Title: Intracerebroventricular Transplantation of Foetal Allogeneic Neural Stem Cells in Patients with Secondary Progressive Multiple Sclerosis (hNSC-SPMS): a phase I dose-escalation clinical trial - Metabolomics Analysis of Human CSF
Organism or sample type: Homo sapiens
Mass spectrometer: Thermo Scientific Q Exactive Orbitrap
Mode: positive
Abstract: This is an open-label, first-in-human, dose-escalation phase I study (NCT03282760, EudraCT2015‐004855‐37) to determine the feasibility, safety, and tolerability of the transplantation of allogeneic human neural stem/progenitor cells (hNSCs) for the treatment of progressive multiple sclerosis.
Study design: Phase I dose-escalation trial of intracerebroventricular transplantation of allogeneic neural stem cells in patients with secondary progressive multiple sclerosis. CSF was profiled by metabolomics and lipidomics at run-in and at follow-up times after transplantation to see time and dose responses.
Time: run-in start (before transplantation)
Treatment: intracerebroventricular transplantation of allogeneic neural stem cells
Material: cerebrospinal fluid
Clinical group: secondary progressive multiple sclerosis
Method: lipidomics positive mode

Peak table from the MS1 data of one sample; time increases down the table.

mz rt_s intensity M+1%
597.135 175 3.6e4 -
579.105 175 2.2e4 -
461.362 175 2.1e4 -
721.507 177 2.3e5 49
663.454 177 2.0e5 -
368.072 177 2.5e4 -
168.113 177 1.8e4 -
782.569 178 3.7e4 -
166.051 178 3.1e4 -
186.086 178 2.2e4 -
302.058 178 1.9e4 -
202.056 178 1.9e4 -
206.028 179 3.5e4 -
328.091 179 3.2e4 -
284.047 179 3.0e4 -
551.633 179 2.7e4 -
519.344 179 2.2e4 -
221.123 180 2.6e5 12
199.001 180 1.2e5 -
394.346 180 4.0e4 -
227.106 180 3.4e4 -
226.109 180 2.6e4 -
200.023 180 2.3e4 -
359.120 180 2.0e4 -
247.140 180 1.7e4 -
263.134 182 1.0e5 -
261.155 182 5.9e4 -
203.077 182 3.4e4 -
195.054 182 3.0e4 -
183.012 182 2.5e4 -
183.048 182 1.9e4 -
284.083 182 1.9e4 -
760.585 183 1.3e5 42
179.077 183 5.8e4 -
221.087 183 5.7e4 -
303.114 183 4.4e4 -
158.973 183 2.6e4 -
300.024 183 2.5e4 -
305.110 183 2.5e4 -
163.064 183 2.5e4 -
227.056 183 2.5e4 -
369.067 183 2.3e4 -
265.175 183 2.2e4 -
175.985 183 1.6e4 -
199.076 184 4.2e4 -
217.075 184 1.9e4 -
182.066 184 1.8e4 -
361.102 186 1.6e5 24
246.137 186 1.5e5 -
326.094 186 1.2e5 30
158.013 186 8.3e4 -
367.070 186 8.3e4 -
342.071 186 8.0e4 23
319.055 186 7.4e4 -
301.045 186 7.0e4 27
140.986 186 4.4e4 -
244.115 186 3.3e4 -
219.054 186 3.1e4 -
266.145 186 2.8e4 -
319.092 186 2.8e4 -
198.989 186 2.6e4 -
282.014 186 2.4e4 -
141.983 186 2.3e4 -
277.008 186 2.1e4 -
279.148 187 1.8e5 -
199.999 187 1.7e5 -
219.030 187 1.2e5 -
303.078 187 1.0e5 32
204.116 187 7.5e4 -
241.036 187 7.1e4 -
158.049 187 5.8e4 -
185.086 187 4.8e4 -
184.057 187 4.1e4 -
202.129 187 3.7e4 -
279.112 187 3.5e4 -
221.160 187 3.2e4 -
181.015 187 3.0e4 -
180.978 187 2.9e4 -
285.067 187 2.9e4 -
522.598 187 2.8e4 -
317.022 187 2.7e4 -
240.986 187 2.5e4 -
271.227 187 2.2e4 -
153.102 187 2.2e4 -
177.044 188 1.7e5 -
175.064 188 7.2e4 -
383.048 188 4.7e4 -
205.086 188 4.0e4 -
176.983 188 3.9e4 -
277.169 188 3.1e4 -
222.005 188 3.1e4 -
228.083 188 2.7e4 -
610.184 188 2.6e4 -
160.017 188 2.6e4 -
258.998 188 2.5e4 -
162.067 188 2.4e4 -
361.077 188 2.3e4 -
271.050 188 1.6e4 -
225.009 188 1.5e4 -
142.035 190 5.9e4 -
260.081 190 4.7e4 -
322.990 190 3.8e4 -
205.067 190 2.5e4 -
361.042 190 2.0e4 -
187.083 190 1.8e4 -
264.136 190 1.7e4 -
721.507 191 2.6e5 59
750.558 191 1.2e5 44
680.480 191 9.0e4 33
247.114 191 6.4e4 -
237.101 191 5.6e4 -
201.097 191 5.5e4 -
244.061 191 2.7e4 -
161.041 191 2.5e4 -
303.052 191 2.3e4 -
187.056 191 2.3e4 -
242.124 191 2.2e4 -
144.102 191 1.8e4 -
512.504 192 7.9e4 -
237.137 192 6.4e4 -
177.080 192 5.7e4 -
218.032 192 5.7e4 -
764.574 192 4.7e4 -
216.091 192 4.2e4 -
199.039 192 4.0e4 -
241.123 192 4.0e4 -
348.099 192 2.1e4 -
297.243 192 1.9e4 -
265.132 192 1.8e4 -
183.062 193 6.8e4 -
201.063 193 5.8e4 -
200.997 193 4.8e4 -
139.988 193 4.6e4 -
203.034 193 2.5e4 -
237.065 193 2.2e4 -
198.080 193 2.1e4 -
389.151 193 1.6e4 -
550.629 195 1.1e5 46
218.107 195 1.1e5 -
345.100 195 7.3e4 36
260.154 195 6.3e4 -
219.127 195 3.4e4 -
222.092 195 2.8e4 -
280.151 195 2.5e4 -
263.145 196 1.0e5 -
980.278 196 9.2e4 97
1021.304 196 8.5e4 -
220.095 196 7.8e4 -
1023.304 196 7.3e4 -
204.090 196 6.3e4 -
647.459 196 3.2e4 -
217.042 196 2.0e4 -
218.070 197 1.1e5 -
235.122 197 5.7e4 -
279.184 197 3.6e4 -
321.080 197 3.6e4 -
217.111 197 3.1e4 -
377.080 197 2.4e4 -
220.070 197 1.9e4 -
1095.324 199 1.2e5 94
540.535 199 8.8e4 -
261.131 199 2.7e4 -
258.138 199 2.5e4 -
201.108 199 2.4e4 -
337.058 199 2.3e4 -
221.135 199 2.2e4 -
266.120 199 2.2e4 -
312.326 200 1.9e4 -
180.045 200 1.9e4 -
1129.317 201 1.8e5 -
1131.315 201 1.2e5 -
1171.342 201 1.1e5 69
579.535 201 8.4e4 -
614.572 201 5.9e4 -
221.099 201 3.5e4 -
159.019 201 3.5e4 -
178.050 201 2.3e4 -
179.048 201 2.0e4 -
459.186 203 8.5e4 -
906.259 203 6.4e4 -
907.260 203 6.1e4 83
568.567 203 5.3e4 -
947.286 203 4.3e4 -
263.092 203 3.7e4 -
160.046 203 3.6e4 -
601.487 203 3.2e4 -
265.143 203 2.3e4 -
200.034 203 2.2e4 -
1244.362 204 9.3e4 105
656.582 204 4.7e4 -
363.157 204 4.5e4 -
259.097 204 2.2e4 -
981.279 205 1.5e5 91
980.278 205 1.5e5 -
1022.306 205 9.3e4 -
1021.304 205 8.4e4 -
642.603 205 6.5e4 -
607.566 205 5.5e4 -
1024.303 205 5.1e4 -
341.305 205 4.1e4 -
